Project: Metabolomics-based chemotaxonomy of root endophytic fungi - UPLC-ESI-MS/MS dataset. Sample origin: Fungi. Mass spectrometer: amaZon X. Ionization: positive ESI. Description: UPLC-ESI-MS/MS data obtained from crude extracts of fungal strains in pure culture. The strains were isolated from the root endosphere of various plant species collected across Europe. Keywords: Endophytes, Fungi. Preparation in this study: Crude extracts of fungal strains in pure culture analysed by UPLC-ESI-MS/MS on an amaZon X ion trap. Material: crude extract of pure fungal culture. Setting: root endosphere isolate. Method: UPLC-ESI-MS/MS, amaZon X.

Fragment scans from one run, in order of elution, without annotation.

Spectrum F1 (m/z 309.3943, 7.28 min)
**++++, >50%** 273.1632 / 291.1777
**+++, 15-50%** 237.0863 / 255.1258
**++, 4-15%** 135.1171 / 136.9406 / 139.1436 / 145.0882 / 146.9947 / 157.0435 / 159.0898 / 163.0819 / 165.1153 / 177.0191 / 181.0409 / 191.0992 / 196.9703 / 198.9910 / 213.1173 / 227.0927 / 240.0820 / 253.1504 / 265.0690 / 266.1041 / 274.1540 / 280.0740 / 290.0377 / 291.9778

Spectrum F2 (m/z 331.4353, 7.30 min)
**++++, >50%** 259.0901 / 284.2180 / 312.1983 / 313.1493 / 314.2100
**+++, 15-50%** 203.0962 / 205.0116 / 252.0426 / 257.1389 / 261.1082 / 266.2717 / 274.9759 / 285.1179 / 287.1089 / 288.0532 / 295.0546 / 303.0663 / 315.0687 / 316.0211
**++, 4-15%** 128.0169 / 158.1158 / 224.0217 / 235.1166 / 236.9946 / 244.0881 / 257.9596 / 273.1428 / 277.2167

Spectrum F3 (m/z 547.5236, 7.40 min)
**++++, >50%** 420.0410
**+++, 15-50%** 360.0308 / 361.9897 / 385.2322 / 421.0138 / 422.0240 / 487.0491
**++, 4-15%** 299.9661 / 361.0276 / 367.2368 / 386.2428 / 393.0144 / 402.0142 / 460.0702 / 488.0527 / 489.0622
**+, <4%** 292.9816 / 301.9772 / 341.9416 / 403.9883 / 442.0442 / 483.1885 / 502.1531 / 511.1604 / 529.0633 / 530.3091

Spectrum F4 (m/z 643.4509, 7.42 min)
**++++, >50%** 314.2348 / 332.2387
**+++, 15-50%** 250.2153 / 303.1627 / 311.1324 / 333.1862 / 433.0531 / 467.1983 / 511.2351 / 537.1853 / 555.1738 / 581.1986 / 599.1489 / 600.2424 / 623.8466 / 624.1470 / 625.2065 / 626.1311 / 641.2731
**++, 4-15%** 259.0363 / 315.0568 / 475.2660 / 556.2386 / 557.2286 / 601.0118 / 603.0778 / 609.1472 / 623.3254

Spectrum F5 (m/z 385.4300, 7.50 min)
**++++, >50%** 367.2281
**+++, 15-50%** 339.1973 / 349.2078 / 368.1729
**++, 4-15%** 267.1029 / 321.2076 / 337.1852 / 350.2264
**+, <4%** 201.1496 / 215.1566 / 225.1745 / 255.2279 / 281.2889 / 291.1864

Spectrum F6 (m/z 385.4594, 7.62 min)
**++++, >50%** 367.2385
**+++, 15-50%** 349.1907
**++, 4-15%** 213.0686 / 215.1629 / 255.2013 / 307.1805 / 311.0706 / 337.1885 / 339.1880 / 350.2119 / 366.2390 / 368.2346
**+, <4%** 185.1468 / 187.0934 / 199.1577 / 237.0739 / 253.1230 / 256.1265 / 283.0660 / 291.1295 / 293.1947 / 319.2068 / 325.1970 / 331.1877 / 348.0250

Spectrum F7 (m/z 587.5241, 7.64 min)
**++++, >50%** 568.3003 / 569.2096 / 570.1919
**+++, 15-50%** 333.0415 / 346.0335 / 364.0800 / 365.1631 / 425.2380 / 426.3286 / 523.1396 / 525.1116 / 542.1371 / 543.0484 / 551.1117 / 559.3173 / 571.1172
**++, 4-15%** 274.0294 / 347.0739 / 382.1008 / 463.2623 / 499.2044 / 524.1044 / 528.0186 / 551.3007 / 552.3527 / 555.1637 / 561.1088 / 579.2000

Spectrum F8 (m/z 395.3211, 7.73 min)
**++++, >50%** 243.1005 / 377.1353
**+++, 15-50%** 169.0653 / 263.1052 / 289.1924 / 291.1369 / 293.1146 / 307.1620 / 317.0963 / 331.1878 / 333.1977 / 335.2080 / 348.0244 / 349.1716 / 359.1595 / 375.1893
**++, 4-15%** 197.1211 / 237.1428 / 239.0879 / 241.1545 / 249.0818 / 253.1234 / 255.1420 / 281.0918 / 334.1404 / 350.2406 / 376.2065 / 378.1737

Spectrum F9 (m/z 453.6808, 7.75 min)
**++++, >50%** 435.2218 / 437.2250
**+++, 15-50%** 277.2119 / 279.0898 / 295.1388 / 297.1443 / 307.1129 / 309.1591 / 313.0697 / 325.1663 / 337.1183 / 399.2193 / 407.2160 / 417.1710 / 419.1649 / 434.2820 / 436.2620
**++, 4-15%** 247.1013 / 281.1089 / 323.1685 / 335.1140 / 363.2563 / 371.1902 / 381.1986 / 390.2516 / 418.2282 / 425.2918 / 426.2322

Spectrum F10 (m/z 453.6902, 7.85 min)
**++++, >50%** 435.2022
**+++, 15-50%** 253.1155 / 279.0968 / 295.1599 / 297.0925 / 307.1283 / 407.1947 / 417.2146 / 419.2658 / 436.1542 / 437.1970
**++, 4-15%** 243.0919 / 251.0915 / 267.1542 / 281.1107 / 305.1697 / 323.0535 / 325.1713 / 377.1928 / 389.1965 / 393.1752 / 399.2004 / 401.2334 / 405.1488 / 409.1967 / 418.2012 / 425.2133 / 434.2469

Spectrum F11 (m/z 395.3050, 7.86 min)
**++++, >50%** 349.1579 / 377.1687
**+++, 15-50%** 241.1545 / 243.0845 / 281.1080 / 289.1863 / 291.1077 / 293.1318 / 307.2192 / 317.1690 / 331.1997 / 333.2031 / 335.1701 / 337.1713 / 350.2007 / 359.1645 / 375.2041 / 378.2412
**++, 4-15%** 169.1357 / 211.1301 / 221.1435 / 223.1270 / 225.1091 / 255.1745 / 263.1844 / 275.1927 / 279.1961 / 305.1488

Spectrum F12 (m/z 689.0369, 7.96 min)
**++++, >50%** 369.0990 / 687.3280
**+++, 15-50%** 192.0821 / 220.0451 / 341.1818 / 370.1342 / 423.2028 / 512.2078
**++, 4-15%** 321.2197 / 342.1445 / 355.1010 / 395.2041 / 424.1955 / 440.1790 / 458.1401 / 513.1880 / 621.1682 / 669.2281
**+, <4%** 193.1617 / 522.1934

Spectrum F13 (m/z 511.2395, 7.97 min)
**++++, >50%** 491.2046 / 493.1567 / 494.1296 / 495.2618
**+++, 15-50%** 287.1336 / 394.0869 / 396.0683 / 441.2640 / 454.1617 / 466.0683 / 467.0189 / 467.2162 / 475.2378 / 479.1864 / 492.2572 / 494.3755
**++, 4-15%** 279.0392 / 322.1013 / 392.0873 / 408.2412 / 417.2435 / 421.1382 / 426.1459 / 427.1590 / 449.2982 / 451.1727 / 468.8727 / 469.1046

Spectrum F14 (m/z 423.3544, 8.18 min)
**++++, >50%** 355.1591 / 405.2358
**+++, 15-50%** 356.1676
**++, 4-15%** 175.0817 / 265.1237 / 279.0667 / 363.2303 / 367.1564 / 387.2154 / 393.2156 / 395.1925 / 404.2129 / 406.2612 / 407.1495
**+, <4%** 147.0819 / 251.1458 / 293.1658

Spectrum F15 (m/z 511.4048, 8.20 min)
**++++, >50%** 495.1916
**+++, 15-50%** 481.2508 / 493.2576 / 494.2562
**++, 4-15%** 337.1863 / 348.1030 / 385.1709 / 387.0979 / 402.1048 / 425.1792 / 451.1352 / 453.2079 / 466.1208 / 468.0680 / 469.1038 / 475.2704 / 477.2729 / 479.1831 / 491.2049 / 492.3035
**+, <4%** 336.0672 / 351.0925 / 381.1686 / 413.0824 / 422.1781 / 431.2597 / 465.0381 / 467.2171

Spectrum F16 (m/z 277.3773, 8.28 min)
**++++, >50%** 207.0950 / 217.1423 / 241.1773 / 259.1530
**+++, 15-50%** 121.1196 / 133.0945 / 135.1158 / 147.0989 / 149.0849 / 159.1429 / 163.1267 / 171.0676 / 175.0904 / 185.1244 / 189.0967 / 193.1015 / 221.1196 / 231.1304 / 260.1529
**++, 4-15%** 123.1118 / 153.0887 / 161.0692 / 177.1446 / 179.1006 / 203.1635 / 218.0543 / 235.2375 / 242.1692

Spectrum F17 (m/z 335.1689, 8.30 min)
**++++, >50%** 317.1514
**+++, 15-50%** 315.1244
**++, 4-15%** 221.1256 / 239.1157 / 277.1443 / 291.2092 / 316.1280 / 318.1221
**+, <4%** 166.9283 / 218.1781

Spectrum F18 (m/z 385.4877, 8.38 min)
**++++, >50%** 367.2296
**+++, 15-50%** 213.1326 / 231.1292 / 321.2358 / 339.2794 / 349.2398 / 368.2830
**++, 4-15%** 147.1086 / 159.0655 / 163.0839 / 185.1512 / 189.1282 / 201.0790 / 203.2205 / 215.1948 / 229.0838 / 235.1147 / 249.0901 / 255.2134 / 259.1813 / 273.0900 / 275.1430 / 291.1570 / 309.1674 / 322.1192 / 337.2109 / 350.2254 / 351.2256

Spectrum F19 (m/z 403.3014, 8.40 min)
**++++, >50%** 367.2096 / 385.2115
**+++, 15-50%** 349.2603 / 368.2271 / 386.2367
**++, 4-15%** 159.0843 / 163.0662 / 173.0971 / 185.0596 / 201.1381 / 203.0472 / 213.1002 / 230.0975 / 255.0928 / 257.1963 / 311.1553 / 321.2219 / 337.1757 / 339.2571 / 350.2032 / 355.2326
**+, <4%** 191.0552 / 199.0173 / 205.1086 / 251.1331 / 259.1411 / 271.1101 / 331.1318

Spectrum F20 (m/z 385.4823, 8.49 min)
**++++, >50%** 367.2267
**+++, 15-50%** 215.1156 / 231.1719 / 321.1990 / 337.1795 / 339.2430 / 349.1951 / 366.2118 / 368.2519
**++, 4-15%** 121.1436 / 149.1284 / 159.0785 / 161.1583 / 173.1332 / 187.1221 / 197.0911 / 199.0907 / 201.0755 / 203.1433 / 213.0623 / 217.1877 / 229.1515 / 255.2555 / 257.1194 / 307.1734 / 309.2631 / 322.1978 / 350.2040

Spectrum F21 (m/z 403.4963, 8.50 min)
**++++, >50%** 367.2359 / 385.2114
**++, 4-15%** 201.0272 / 215.1501 / 235.0881 / 265.1436 / 277.1292 / 337.2280 / 339.1876 / 349.2516 / 368.2651 / 386.2335
**+, <4%** 189.1556 / 213.2078 / 217.1758 / 227.1681 / 289.1758 / 291.1180 / 312.9197 / 333.2224 / 355.2329 / 357.1960 / 375.2920

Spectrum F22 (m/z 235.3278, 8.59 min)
**++++, >50%** 159.0910 / 175.0544 / 185.0410 / 189.0904 / 203.0702
**+++, 15-50%** 131.0950 / 147.1144 / 151.0584 / 157.0860 / 176.0802 / 191.1143 / 193.0720 / 207.0435 / 217.0800
**++, 4-15%** 105.1416 / 117.0658 / 119.1505 / 133.0834 / 135.0785 / 137.0379 / 138.9848 / 142.0608 / 144.1676 / 161.0388 / 164.9757 / 167.0679 / 174.0383 / 179.1296

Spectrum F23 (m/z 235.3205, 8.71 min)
**++++, >50%** 157.1266 / 159.1008 / 175.0618 / 185.0486 / 189.0848 / 191.1056 / 203.0667
**+++, 15-50%** 105.1137 / 131.1044 / 139.0392 / 147.0783 / 151.0683 / 176.0693 / 179.0448 / 193.0715 / 207.1089 / 216.9929
**++, 4-15%** 117.0549 / 119.0932 / 133.1326 / 142.0072 / 144.0322 / 161.0397 / 162.0422 / 165.1706 / 167.1336 / 205.0193 / 217.1684

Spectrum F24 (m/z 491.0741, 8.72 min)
**++++, >50%** 257.0707
**+++, 15-50%** 258.0947 / 471.2532 / 473.1986 / 474.2691
**++, 4-15%** 184.0412 / 415.1502 / 437.1819 / 453.2691 / 454.2173 / 455.2529 / 472.2378 / 475.2711
**+, <4%** 330.1382 / 417.2406 / 427.1138 / 435.2466 / 448.9900 / 469.1585

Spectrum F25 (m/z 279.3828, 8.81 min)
**++++, >50%** 243.1875 / 261.1961
**+++, 15-50%** 135.1232 / 149.0601 / 163.1181 / 167.0975 / 177.1214 / 181.0846 / 195.1568 / 219.1426
**++, 4-15%** 121.1211 / 123.0996 / 131.0979 / 137.1720 / 145.0890 / 147.1152 / 151.1215 / 153.0612 / 159.1537 / 161.1389 / 165.0750 / 173.1033 / 179.0972 / 187.1695 / 209.1011 / 223.1282 / 244.1524 / 262.1948

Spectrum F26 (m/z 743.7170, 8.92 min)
**++++, >50%** 423.1887
**+++, 15-50%** 395.2106 / 424.2039 / 512.2224 / 675.2209
**++, 4-15%** 220.0931 / 355.1568 / 396.2298 / 494.2602 / 513.2041
**+, <4%** 676.2345

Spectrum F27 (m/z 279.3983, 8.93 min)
**++++, >50%** 149.1154 / 163.1345 / 243.1625 / 259.1393 / 261.1855
**+++, 15-50%** 109.1498 / 121.1607 / 131.0849 / 133.1082 / 135.1147 / 145.1019 / 147.1594 / 153.0724 / 159.1447 / 161.0795 / 165.1093 / 167.0991 / 177.1063 / 179.0928 / 181.1057 / 217.1653 / 219.1523 / 221.1234 / 231.1630 / 235.1066 / 241.1441
**++, 4-15%** 187.1127 / 195.1201

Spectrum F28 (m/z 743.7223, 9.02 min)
**++++, >50%** 423.1976
**+++, 15-50%** 395.2373 / 424.1173 / 512.2381 / 675.1997 / 725.3680 / 726.2944
**++, 4-15%** 220.0228 / 336.1887 / 349.1082 / 355.1168 / 494.2012 / 522.2327 / 565.0913 / 676.2667 / 727.3267
**+, <4%** 356.1213 / 417.1002 / 450.0864 / 477.1765 / 495.2198 / 513.1801 / 724.2916

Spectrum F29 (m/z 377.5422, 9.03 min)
**++++, >50%** 331.1728 / 359.1694
**+++, 15-50%** 317.1961 / 319.0928 / 332.1615 / 341.1636 / 360.1656
**++, 4-15%** 239.0965 / 255.0558 / 265.0769 / 275.1435 / 279.1446 / 283.0977 / 299.1259 / 305.1313 / 313.1717 / 315.1405 / 316.1328 / 318.1379 / 333.2268 / 335.2045 / 342.1262 / 361.2352
**+, <4%** 223.0775 / 259.1159 / 263.2350 / 303.1369 / 320.0425

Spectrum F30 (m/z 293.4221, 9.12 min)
**++++, >50%** 137.0448 / 275.1841
**+++, 15-50%** 109.1047 / 165.0727 / 239.1746 / 251.1344 / 276.1479
**++, 4-15%** 105.0902 / 119.0671 / 121.1327 / 138.0141 / 147.0446 / 155.0497 / 157.0661 / 159.0720 / 161.1452 / 163.0841 / 166.0464 / 169.0573 / 173.0391 / 187.0912 / 191.1112 / 201.0268 / 215.1335 / 229.1229 / 240.1341 / 247.1878 / 257.2095

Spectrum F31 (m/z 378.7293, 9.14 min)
**++++, >50%** 361.1700
**+++, 15-50%** 275.1235 / 293.1218 / 333.1885 / 362.2055
**++, 4-15%** 201.1200 / 279.1707 / 287.2015 / 294.2070 / 305.1378 / 319.1776 / 334.2227 / 337.1764 / 343.1320 / 351.1577
**+, <4%** 239.1475 / 247.1512 / 249.1851 / 265.0594 / 306.1499 / 317.1342 / 320.1704 / 335.2331 / 344.1198

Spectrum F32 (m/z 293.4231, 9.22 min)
**++++, >50%** 137.0204 / 165.1155 / 275.1583
**+++, 15-50%** 109.1027 / 239.1308 / 257.1653
**++, 4-15%** 105.0814 / 107.1440 / 119.0656 / 138.0913 / 145.1400 / 147.0901 / 155.0558 / 159.0938 / 161.0785 / 163.0934 / 166.1424 / 169.1091 / 173.0657 / 187.1073 / 191.0703 / 215.1322 / 229.1716 / 276.1400
**+, <4%** 121.0325 / 183.1557 / 197.0735 / 209.0926

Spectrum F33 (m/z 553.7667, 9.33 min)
**++++, >50%** 517.3708 / 535.3580
**+++, 15-50%** 277.1876 / 399.3180 / 439.3531 / 499.3826 / 518.3787 / 536.3634
**++, 4-15%** 243.2595 / 275.1718 / 355.2542 / 363.3784 / 373.2715 / 385.2480 / 387.3254 / 389.2917 / 401.2586 / 403.3235 / 407.3566 / 409.3293 / 419.2899 / 425.3066 / 429.4230 / 433.2711 / 440.3463 / 452.3433 / 500.3160 / 537.4625

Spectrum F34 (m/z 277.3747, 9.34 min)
**++++, >50%** 217.1684 / 241.1437 / 259.1702
**+++, 15-50%** 121.0887 / 123.1316 / 135.0719 / 147.1126 / 149.1365 / 161.1131 / 163.1035 / 171.1423 / 175.1199 / 189.1145 / 193.1091 / 207.1139 / 221.0843 / 231.1690
**++, 4-15%** 133.1073 / 145.0799 / 153.0438 / 157.0920 / 159.1030 / 177.1324 / 179.0863 / 185.0815 / 195.1804 / 242.1892 / 260.1299

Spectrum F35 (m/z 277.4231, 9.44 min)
**++++, >50%** 207.0881 / 241.1629 / 259.1692
**+++, 15-50%** 137.0533 / 149.0594 / 157.1040 / 159.0820 / 163.1302 / 167.1518 / 171.0786 / 189.1277 / 217.1760 / 221.1670 / 231.2279
**++, 4-15%** 109.0805 / 119.1430 / 121.0991 / 133.0749 / 135.1776 / 145.0753 / 146.9545 / 161.0672 / 165.0609 / 175.0958 / 177.1206 / 179.0957 / 185.0531 / 235.1959

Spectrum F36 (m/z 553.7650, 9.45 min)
**++++, >50%** 406.0889 / 535.3322 / 536.3188 / 537.2655
**+++, 15-50%** 318.2160 / 399.2085 / 419.1895 / 423.1013 / 439.3601 / 450.0036 / 453.0125 / 455.1600 / 495.2429 / 507.1071 / 511.2242 / 512.0693 / 517.3462 / 518.3350 / 526.5358 / 534.4053 / 534.8656 / 543.1961 / 543.7771
**++, 4-15%** 335.1614 / 340.3102 / 393.1942 / 415.3070 / 534.1459

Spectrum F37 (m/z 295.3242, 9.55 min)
**++++, >50%** 275.1767 / 277.1872
**+++, 15-50%** 137.0876 / 165.0933 / 167.1377 / 241.1716
**++, 4-15%** 109.0861 / 135.1111 / 147.1151 / 149.1510 / 159.1194 / 161.0919 / 163.1482 / 171.0594 / 177.0662 / 193.1062 / 207.1075 / 239.0697 / 257.1802 / 259.1400 / 276.2185 / 278.1470
**+, <4%** 107.0998 / 121.1256 / 139.0983 / 155.0535 / 195.1332 / 231.1732

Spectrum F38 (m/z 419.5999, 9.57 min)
**++++, >50%** 184.0916 / 268.1321 / 269.0988 / 375.2159 / 401.2244
**+++, 15-50%** 197.0401 / 211.0421 / 267.1034 / 318.3480 / 376.2312 / 402.2524 / 403.2177 / 410.6953
**++, 4-15%** 185.0567 / 212.1674 / 225.1204 / 237.2244 / 263.1421 / 270.0927 / 293.1682 / 314.1496 / 319.3907 / 335.2013 / 346.2177 / 361.1579 / 384.1593 / 391.2181 / 410.1097

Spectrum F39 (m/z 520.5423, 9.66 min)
**++++, >50%** 184.0465 / 502.3091
**+++, 15-50%** 503.2652
**++, 4-15%** 185.0533

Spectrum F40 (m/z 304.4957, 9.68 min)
**++++, >50%** 212.2497
**++, 4-15%** 138.9279 / 171.0531 / 185.0012 / 188.1458 / 203.0531 / 225.0844 / 235.1155 / 285.2977 / 287.1304
**+, <4%** 241.0220 / 263.2406

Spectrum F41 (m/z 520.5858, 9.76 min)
**++++, >50%** 184.0661 / 502.2932
**+++, 15-50%** 503.2948
**++, 4-15%** 185.0231
**+, <4%** 504.3137

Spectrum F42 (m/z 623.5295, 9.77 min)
**++++, >50%** 423.1463 / 551.2131
**+++, 15-50%** 369.1271 / 424.1979 / 441.1966 / 495.2220 / 569.1158 / 604.2566
**++, 4-15%** 217.0170 / 238.9593 / 330.7726 / 331.1757 / 332.0728 / 347.0425 / 370.1292 / 372.1791 / 477.0600 / 477.2778 / 477.9778 / 478.2887 / 496.2791 / 511.9621 / 552.1337 / 570.1705 / 570.3919 / 599.4595 / 605.9918 / 607.1011

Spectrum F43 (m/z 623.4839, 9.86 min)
**++++, >50%** 423.2105 / 495.1934 / 551.1784 / 569.1641 / 604.1853 / 605.1676
**+++, 15-50%** 331.1281 / 332.0594 / 359.0941 / 360.0429 / 363.1926 / 369.1267 / 371.1907 / 419.1234 / 441.2499 / 445.1646 / 456.4646 / 457.3957 / 477.2370 / 478.1172 / 478.2870 / 552.3813 / 570.2502 / 576.2230 / 588.1995 / 592.2695 / 606.2198 / 607.3922

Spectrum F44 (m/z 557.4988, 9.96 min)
**++++, >50%** 279.2250 / 521.3845
**+++, 15-50%** 243.1933 / 261.2168 / 403.3711 / 522.4468 / 539.4055 / 540.4164
**++, 4-15%** 280.1806 / 291.2394 / 385.3012 / 389.2775 / 399.3524 / 404.3414 / 423.2815 / 443.4804 / 445.2927 / 497.4323 / 503.4188
**+, <4%** 181.0641 / 219.1648 / 281.2087 / 409.2570 / 429.3098 / 555.2478

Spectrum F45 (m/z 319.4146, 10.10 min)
**++++, >50%** 301.1897
**+++, 15-50%** 105.0470 / 171.0024 / 190.9398 / 247.1059 / 272.9705 / 273.1959 / 282.1780 / 291.1299 / 315.9593
**++, 4-15%** 134.0839 / 175.1612 / 180.0316 / 193.2409 / 217.1783 / 219.0372 / 232.8308 / 259.0526 / 269.1470 / 274.0844 / 275.0839 / 276.1221 / 277.1468 / 299.2812 / 299.7658 / 300.3670 / 302.2053 / 303.0842

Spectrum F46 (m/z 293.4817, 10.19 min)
**++++, >50%** 137.0325 / 275.1765
**+++, 15-50%** 109.1006 / 165.0851 / 257.1764 / 276.1700
**++, 4-15%** 107.0755 / 145.0383 / 147.1503 / 149.0925 / 155.0201 / 161.0429 / 163.1718 / 166.1003 / 169.1267 / 173.0097 / 177.0593 / 183.1127 / 187.0905 / 191.1175 / 213.1548 / 215.1135 / 229.1809 / 239.1198 / 258.1832
**+, <4%** 131.0630 / 138.1105 / 159.0147

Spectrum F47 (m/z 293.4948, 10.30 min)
**++++, >50%** 137.0627 / 275.1706
**+++, 15-50%** 109.0825 / 165.0792
**++, 4-15%** 119.0811 / 155.0045 / 159.0764 / 163.1097 / 169.1022 / 173.0270 / 175.0324 / 177.1051 / 191.1064 / 229.1406 / 239.1657 / 257.1357 / 276.1514 / 277.0653
**+, <4%** 107.0336 / 139.0009 / 145.1011 / 149.1138 / 187.0233 / 215.1327 / 274.2047

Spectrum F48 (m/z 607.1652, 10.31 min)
**++++, >50%** 315.1636
**+++, 15-50%** 478.2624 / 494.3441 / 496.3730 / 587.2594 / 588.2162 / 589.1711
**++, 4-15%** 277.0359 / 316.2028 / 337.3201 / 358.1543 / 405.2332 / 479.1595 / 495.2248 / 544.0874 / 545.2769 / 547.1718 / 560.0793 / 565.0719 / 570.0768 / 571.2070 / 590.2468 / 591.2887 / 605.3627
**+, <4%** 476.2863 / 504.1963 / 520.1766 / 587.4352

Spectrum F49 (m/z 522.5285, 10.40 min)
**++++, >50%** 184.0456 / 504.3320
**++, 4-15%** 185.1256 / 505.3549

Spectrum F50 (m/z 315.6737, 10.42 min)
**++++, >50%** 194.0531 / 252.0842 / 269.1199
**+++, 15-50%** 149.0830 / 161.0215 / 167.1134 / 205.0220 / 258.2296 / 284.1779 / 293.1768
**++, 4-15%** 177.0170 / 275.2411 / 277.1729 / 292.1680 / 295.3017 / 298.1741
**+, <4%** 182.1035

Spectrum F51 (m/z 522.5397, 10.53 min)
**++++, >50%** 504.3276
**+++, 15-50%** 184.0476 / 505.3093
**+, <4%** 506.3323
